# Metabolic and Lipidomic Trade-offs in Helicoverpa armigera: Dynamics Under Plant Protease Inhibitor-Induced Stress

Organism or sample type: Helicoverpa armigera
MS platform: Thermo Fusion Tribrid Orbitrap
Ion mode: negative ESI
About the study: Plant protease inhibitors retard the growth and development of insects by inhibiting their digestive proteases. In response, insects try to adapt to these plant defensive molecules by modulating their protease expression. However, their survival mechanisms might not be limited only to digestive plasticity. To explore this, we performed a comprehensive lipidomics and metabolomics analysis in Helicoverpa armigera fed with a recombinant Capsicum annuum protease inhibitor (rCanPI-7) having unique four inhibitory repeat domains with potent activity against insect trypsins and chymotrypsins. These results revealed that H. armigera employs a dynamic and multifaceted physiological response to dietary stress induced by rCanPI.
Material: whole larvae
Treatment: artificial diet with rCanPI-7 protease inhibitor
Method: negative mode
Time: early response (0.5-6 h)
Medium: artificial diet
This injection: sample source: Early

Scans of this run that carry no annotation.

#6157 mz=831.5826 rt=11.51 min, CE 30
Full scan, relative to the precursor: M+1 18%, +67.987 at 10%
strong (>30%): 278.221 279.234 280.237 281.249 282.253 283.254 771.564
medium (5-30%): 112.985 168.043 224.069 277.217 281.238 284.258 284.270 285.272 506.319 507.326
weak (<5%): 102.956 413.129 508.330 509.605 673.625

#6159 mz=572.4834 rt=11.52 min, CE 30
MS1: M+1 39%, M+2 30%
strong (>30%): 89.888 105.090 117.054 407.457 448.387 488.836 546.890

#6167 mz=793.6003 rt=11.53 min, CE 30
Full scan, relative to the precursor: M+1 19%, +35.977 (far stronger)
strong (>30%): 168.043 277.217 278.220 733.579
medium (5-30%): 78.959 148.822 148.832 169.046 255.232 279.233 280.236 725.532 732.572
weak (<5%): 78.961 122.985 148.843 148.853 148.863 464.314 465.317 731.572 743.566

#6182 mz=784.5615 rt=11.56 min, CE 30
strong (>30%): 255.233 281.249
medium (5-30%): 452.278 716.523
weak (<5%): 140.012 196.038 219.066 234.090 253.217 279.234 283.265 752.536 769.535 784.560

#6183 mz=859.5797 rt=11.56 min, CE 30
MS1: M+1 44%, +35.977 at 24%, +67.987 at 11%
strong (>30%): 112.985 148.838 731.570
medium (5-30%): 148.811 148.819 148.828 148.847 148.855 148.864 148.880 168.043 207.820 223.002 224.827 279.234 283.264 326.120 630.195 777.046 852.386

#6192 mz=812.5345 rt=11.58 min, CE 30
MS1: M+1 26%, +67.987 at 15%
strong (>30%): 279.233 280.236 281.239
medium (5-30%): 140.011 281.250 282.252 283.267 284.267 285.270 744.547
weak (<5%): 117.011 152.995 196.038 277.188 379.053 480.307 481.313 482.317 518.816 710.054 735.741

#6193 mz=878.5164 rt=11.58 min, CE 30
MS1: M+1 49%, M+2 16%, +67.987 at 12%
strong (>30%): 279.233 281.248 742.539
medium (5-30%): 283.264 480.310
weak (<5%): 79.948 91.053 95.075 99.092 112.985 140.011 175.181 196.038 205.767 213.098 250.881 256.302 396.153 462.300 718.635

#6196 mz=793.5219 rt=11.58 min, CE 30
strong (>30%): 168.043 277.217 278.221 733.579
medium (5-30%): 78.959 169.046 255.233 279.233 280.236 725.532 732.574
weak (<5%): 122.985 123.925 170.047 184.850 219.809 374.035 447.310 452.775 464.315 503.710 585.820

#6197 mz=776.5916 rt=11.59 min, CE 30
strong (>30%): 716.570
medium (5-30%): 168.043 227.201 253.218 255.232 281.249 714.562 715.570
weak (<5%): 78.959 169.046 170.047 182.118 193.163 262.069 301.218 319.866 345.232 370.967 449.954 625.301 642.067 728.275

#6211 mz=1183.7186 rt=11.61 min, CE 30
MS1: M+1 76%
strong (>30%): 152.996 279.233
medium (5-30%): 78.959 171.006 277.217 413.210 415.226 431.222 433.236
weak (<5%): 82.950 100.866 406.670 406.706 693.449 934.280 934.390 1044.574

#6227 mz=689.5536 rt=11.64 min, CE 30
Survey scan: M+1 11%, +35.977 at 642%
strong (>30%): 140.012 689.554
medium (5-30%): 78.959
weak (<5%): 99.986 141.015 142.016 163.140 229.798 263.194 266.009 312.270 356.097 371.329 377.979 406.410 499.994

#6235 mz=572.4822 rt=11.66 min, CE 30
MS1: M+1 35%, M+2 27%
strong (>30%): 173.486
medium (5-30%): 78.223 81.011 81.527 142.289 173.495 229.409 252.072 330.457 409.169

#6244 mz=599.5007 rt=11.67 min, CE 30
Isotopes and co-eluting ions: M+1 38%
strong (>30%): 553.504
medium (5-30%): 276.040 341.016 381.125 406.500 422.375

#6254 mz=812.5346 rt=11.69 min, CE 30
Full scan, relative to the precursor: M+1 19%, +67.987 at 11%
strong (>30%): 279.233 280.236 281.237
medium (5-30%): 282.252 283.265 284.267 285.270 744.545
weak (<5%): 94.938 104.055 115.003 140.012 164.061 236.097 252.957 319.251 322.271 336.809 406.489 480.307 481.314 482.316

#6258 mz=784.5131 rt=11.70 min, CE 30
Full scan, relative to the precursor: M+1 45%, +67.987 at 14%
strong (>30%): 255.233 281.248
medium (5-30%): 277.217 279.233 716.524
weak (<5%): 84.950 90.892 132.009 140.012 253.217 275.693 283.265 434.268 452.277 559.871 642.204

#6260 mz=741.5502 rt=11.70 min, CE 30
strong (>30%): 277.217 279.233 280.236 281.248 282.252
medium (5-30%): 140.011 278.221 283.264 284.268
weak (<5%): 78.959 81.061 81.887 169.984 196.038 392.175 478.296 479.297 481.309 595.940

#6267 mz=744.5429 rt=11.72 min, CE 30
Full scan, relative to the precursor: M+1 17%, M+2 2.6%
strong (>30%): 279.233 280.236 281.240 284.267
medium (5-30%): 140.012 282.252 283.266 285.270 744.546
weak (<5%): 196.038 197.041 480.309 481.313 482.315

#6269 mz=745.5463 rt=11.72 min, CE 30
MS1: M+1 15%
strong (>30%): 279.233 280.236 281.238 284.268
medium (5-30%): 140.012 282.241 282.253 283.264 285.271 286.274 745.549
weak (<5%): 78.959 142.016 196.038 198.042 257.298 465.305 480.309 481.311 482.317 483.319 685.531

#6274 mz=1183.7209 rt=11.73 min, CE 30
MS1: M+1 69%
strong (>30%): 152.996 279.233
medium (5-30%): 78.959 277.217 413.210 415.227 431.221 433.237
weak (<5%): 97.926 98.997 108.911 128.163 157.088 226.018 227.823 333.872 364.698 626.813

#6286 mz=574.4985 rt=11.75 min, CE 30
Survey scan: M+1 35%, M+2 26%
strong (>30%): 145.863 156.926 204.068 237.730 387.032 394.929

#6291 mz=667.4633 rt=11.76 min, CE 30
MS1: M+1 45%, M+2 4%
strong (>30%): 667.461
medium (5-30%): 451.452
weak (<5%): 78.963 83.055 100.965 119.049 153.803 167.919 189.029 301.090 406.402 406.432 413.443 520.488

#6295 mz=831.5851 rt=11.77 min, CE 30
strong (>30%): 281.249 282.252
medium (5-30%): 771.573
weak (<5%): 168.043 224.069 279.233 280.237 506.325 507.328

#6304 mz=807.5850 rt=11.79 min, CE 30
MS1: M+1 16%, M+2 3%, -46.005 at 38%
strong (>30%): 255.233 256.236 257.239 281.248 282.252 283.255
medium (5-30%): 168.043 258.241 284.257 747.584
weak (<5%): 78.959 117.107 151.922 169.046 224.069 279.233 280.236 481.315 507.326 745.555 746.566 765.821

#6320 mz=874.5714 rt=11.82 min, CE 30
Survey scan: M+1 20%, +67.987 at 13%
strong (>30%): 112.985
medium (5-30%): 113.989 279.233 281.247
weak (<5%): 77.108 114.989 303.178 318.752 348.823 369.291 493.958 513.096 565.673

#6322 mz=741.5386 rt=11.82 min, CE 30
strong (>30%): 277.217 279.233 280.236 281.248 282.252
medium (5-30%): 140.011 278.220 283.264 284.268
weak (<5%): 81.922 122.029 128.962 171.202 337.047 426.493 449.291 529.350

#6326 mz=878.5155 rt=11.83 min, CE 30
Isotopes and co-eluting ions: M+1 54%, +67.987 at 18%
strong (>30%): 279.233 283.264 742.538
medium (5-30%): 112.985 281.248 480.311
weak (<5%): 83.916 191.893

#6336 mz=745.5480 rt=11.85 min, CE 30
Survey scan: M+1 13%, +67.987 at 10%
strong (>30%): 279.233 280.236 281.237 284.268
medium (5-30%): 140.011 255.233 282.252 283.264 285.271 745.543
weak (<5%): 127.051 246.891 283.251 286.274 518.413

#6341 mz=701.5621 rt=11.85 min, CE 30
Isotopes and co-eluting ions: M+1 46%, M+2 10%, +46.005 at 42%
strong (>30%): 140.012 701.560
medium (5-30%): 78.959 253.217 254.220 277.122 281.248 282.251 283.264
weak (<5%): 77.950 120.093 144.841 213.246 255.233 256.236 464.314 465.318 567.789 611.905 628.456 641.636 685.764

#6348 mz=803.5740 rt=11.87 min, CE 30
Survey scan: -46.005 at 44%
strong (>30%): 255.233 279.233 280.236
medium (5-30%): 168.043 256.236 743.567
weak (<5%): 78.959 224.070 255.210 281.249 480.311 481.313 505.313 742.539

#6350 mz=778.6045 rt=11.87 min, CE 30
strong (>30%): 255.233 718.587
medium (5-30%): 168.043 716.579 717.582
weak (<5%): 78.959 169.046 170.047 224.069 227.201 283.264 462.299 480.310

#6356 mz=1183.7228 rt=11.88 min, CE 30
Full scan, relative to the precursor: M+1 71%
strong (>30%): 152.996 279.233
medium (5-30%): 78.959 277.217 349.709 385.854 413.210 415.225 431.221 433.237 931.210
weak (<5%): 132.899 152.888 348.985 514.764 728.245 990.466

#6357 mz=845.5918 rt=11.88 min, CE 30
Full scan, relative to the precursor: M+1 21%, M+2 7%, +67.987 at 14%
strong (>30%): 112.985
medium (5-30%): 113.988 114.990 717.581
weak (<5%): 168.043 340.373 425.307 505.740 550.502 589.758 825.740

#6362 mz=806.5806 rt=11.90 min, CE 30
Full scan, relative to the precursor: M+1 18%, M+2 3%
strong (>30%): 255.233 256.236 281.249 282.252 283.255 746.589
medium (5-30%): 168.043 257.239
weak (<5%): 78.959 82.954 169.046 224.069 253.217 254.220 277.217 279.233 480.310 481.313 482.316 507.329 508.331 745.575

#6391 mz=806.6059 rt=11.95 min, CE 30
strong (>30%): 255.233 256.236 281.249 282.252 283.255 746.590
medium (5-30%): 168.043 257.239
weak (<5%): 78.959 82.954 148.821 148.831 148.841 148.851 169.046 224.069 253.217 254.221 480.310 481.313 482.316 745.569

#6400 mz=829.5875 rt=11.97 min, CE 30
strong (>30%): 279.233 280.236 281.248 282.252
medium (5-30%): 168.043 277.217 278.221 283.264 769.557
weak (<5%): 89.024 101.024 224.068 265.333 284.268 407.097 504.310 505.313 506.325 507.329 577.570 603.556 783.623

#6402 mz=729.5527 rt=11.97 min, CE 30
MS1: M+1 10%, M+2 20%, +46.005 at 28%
strong (>30%): 279.233 280.236 281.237
medium (5-30%): 282.240 282.253 301.166 302.167 465.316 466.322 467.327 729.556
weak (<5%): 109.990 140.011 196.038 278.221 303.165 446.303 447.307 448.313 449.320 464.314 713.115

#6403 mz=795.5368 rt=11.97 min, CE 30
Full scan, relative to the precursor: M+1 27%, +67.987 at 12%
strong (>30%): 279.233 280.236
medium (5-30%): 281.249 282.252 464.314 465.318 727.547
weak (<5%): 140.011 168.043 196.038 255.233 256.236 277.217 278.220 446.305 447.308 735.596 745.563

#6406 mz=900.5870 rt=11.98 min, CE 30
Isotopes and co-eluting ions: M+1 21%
strong (>30%): 112.985
medium (5-30%): 114.989
weak (<5%): 113.989 135.849 279.233 406.970 656.802 664.121 726.537 861.034

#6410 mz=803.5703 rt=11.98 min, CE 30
strong (>30%): 255.233 256.236 279.233 280.236
medium (5-30%): 168.043 743.553
weak (<5%): 96.039 173.960 201.837 224.069 281.248 341.401 395.719 460.231 480.310 481.313 504.314 527.526 536.870 551.616 591.385 675.401

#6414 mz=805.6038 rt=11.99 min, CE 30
strong (>30%): 255.233 256.236 281.248 282.252
medium (5-30%): 168.043 745.575
weak (<5%): 224.069 253.217 254.221 480.310 481.313 506.326 507.329

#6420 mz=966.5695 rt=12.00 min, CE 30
strong (>30%): 112.985
weak (<5%): 83.080 118.896 129.064 220.987 279.232 284.303 291.346 355.824 448.669 753.048

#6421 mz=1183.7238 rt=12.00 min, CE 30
strong (>30%): 152.996 279.233
medium (5-30%): 78.959 186.869 228.019 277.218 350.331 405.881 413.208 415.226 431.221 433.235 502.901 634.947 776.849 962.410 1163.671
weak (<5%): 303.144 306.844 403.673 840.179 992.547

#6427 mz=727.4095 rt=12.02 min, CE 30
strong (>30%): 279.233 280.236
medium (5-30%): 301.166 464.314 465.318
weak (<5%): 140.012 196.038 277.217 278.221 281.248 446.304 447.307

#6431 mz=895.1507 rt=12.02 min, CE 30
strong (>30%): 90.004 132.071 314.198 389.940 408.304 408.333 456.538 460.459 613.804 699.667

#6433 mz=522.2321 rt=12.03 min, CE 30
strong (>30%): 76.087 173.157 177.940 397.127

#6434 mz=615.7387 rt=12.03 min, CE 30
strong (>30%): 569.536
medium (5-30%): 211.994 215.184 221.993 225.956 228.104 232.878 241.179 283.043 351.770

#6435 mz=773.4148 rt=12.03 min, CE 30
strong (>30%): 301.166 713.560
medium (5-30%): 168.043
weak (<5%): 78.959 217.072 285.134

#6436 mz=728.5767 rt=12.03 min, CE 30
strong (>30%): 279.233
medium (5-30%): 280.236 466.330
weak (<5%): 281.239 448.319

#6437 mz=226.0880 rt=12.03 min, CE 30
strong (>30%): 173.487
medium (5-30%): 75.804 84.731 112.065 115.400 124.268 182.155 192.257

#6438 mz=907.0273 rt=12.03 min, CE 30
strong (>30%): 156.008 233.993 234.829 409.862 463.738

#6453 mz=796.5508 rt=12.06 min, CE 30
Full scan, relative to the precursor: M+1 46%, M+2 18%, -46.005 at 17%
strong (>30%): 279.233
medium (5-30%): 280.236 466.330 728.559
weak (<5%): 255.233 281.238 281.248 448.321

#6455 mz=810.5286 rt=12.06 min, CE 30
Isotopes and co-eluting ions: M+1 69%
strong (>30%): 279.233 283.264
medium (5-30%): 148.826 148.837 281.248 742.538
weak (<5%): 140.011 148.815 148.846 148.857 149.919 203.815 282.073 323.684 403.471 424.191 480.312 499.180 716.762

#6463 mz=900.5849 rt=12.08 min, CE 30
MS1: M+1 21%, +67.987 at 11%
strong (>30%): 112.985
medium (5-30%): 113.988 114.989
weak (<5%): 137.953 193.864 260.095 279.232 406.654 582.448 719.896

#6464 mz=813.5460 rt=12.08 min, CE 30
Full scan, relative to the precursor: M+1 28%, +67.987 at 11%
strong (>30%): 281.248 282.252 283.264
medium (5-30%): 284.268 745.558
weak (<5%): 86.021 113.139 123.108 140.011 154.894 165.075 173.053 180.219 196.037 245.075 273.185 279.233 480.310 481.313

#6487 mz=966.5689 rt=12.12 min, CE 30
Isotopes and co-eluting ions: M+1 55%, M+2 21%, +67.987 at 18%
strong (>30%): 112.985
medium (5-30%): 148.832 148.841 148.851 279.233
weak (<5%): 87.026 99.999 148.811 148.822 148.860 180.973 185.794 192.120 855.427

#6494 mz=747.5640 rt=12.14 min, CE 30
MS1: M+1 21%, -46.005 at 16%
strong (>30%): 281.248 282.252 283.253 284.270
medium (5-30%): 140.012 285.270 286.273 687.544 747.562
weak (<5%): 92.857 95.073 116.117 120.952 128.008 202.055 286.116 302.138 337.729 515.896

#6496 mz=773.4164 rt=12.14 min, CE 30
strong (>30%): 301.166 713.560
medium (5-30%): 168.043
weak (<5%): 78.958 114.884 145.026 217.072 279.232 280.235 283.257 285.135 355.396 407.723 407.754 598.424 659.121 705.365 745.922

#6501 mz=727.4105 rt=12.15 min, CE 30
strong (>30%): 279.233 280.236
medium (5-30%): 301.166 464.314 465.318
weak (<5%): 140.012 196.038 277.217 278.220 281.248 282.252 446.304 447.307

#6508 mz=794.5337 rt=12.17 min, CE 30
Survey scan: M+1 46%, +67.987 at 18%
strong (>30%): 279.233
medium (5-30%): 281.249 464.314 726.545
weak (<5%): 255.233 277.217 446.304 734.589

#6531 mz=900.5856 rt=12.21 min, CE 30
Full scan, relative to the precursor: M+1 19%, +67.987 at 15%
strong (>30%): 112.985
medium (5-30%): 113.989 114.989 279.233
weak (<5%): 166.936 191.863 196.795 260.728 285.039 344.342 410.030

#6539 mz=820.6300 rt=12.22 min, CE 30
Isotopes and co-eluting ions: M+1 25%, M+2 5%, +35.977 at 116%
strong (>30%): 168.043 277.217 279.233 760.605
medium (5-30%): 78.959 281.249 283.265 759.602
weak (<5%): 122.985 169.046 269.248 270.252 271.255 282.252 474.335 492.343 508.340 752.556 760.687 770.570

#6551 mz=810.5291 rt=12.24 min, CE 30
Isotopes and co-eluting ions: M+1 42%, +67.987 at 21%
strong (>30%): 279.233
medium (5-30%): 148.820 148.829 148.839 148.847 148.857 280.236 281.249 283.264 742.536 760.605
weak (<5%): 140.011 148.811 168.043 214.117 277.217 336.859 480.310 614.404 688.092

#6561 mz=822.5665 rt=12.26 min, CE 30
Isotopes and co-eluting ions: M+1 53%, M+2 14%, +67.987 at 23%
strong (>30%): 277.217 279.233
medium (5-30%): 168.043 278.221 280.236 281.248 283.264 494.363 754.577 762.611
weak (<5%): 78.959 87.936 125.967 163.950 169.046 262.798 284.267 355.322 364.933 476.355 640.205 770.572
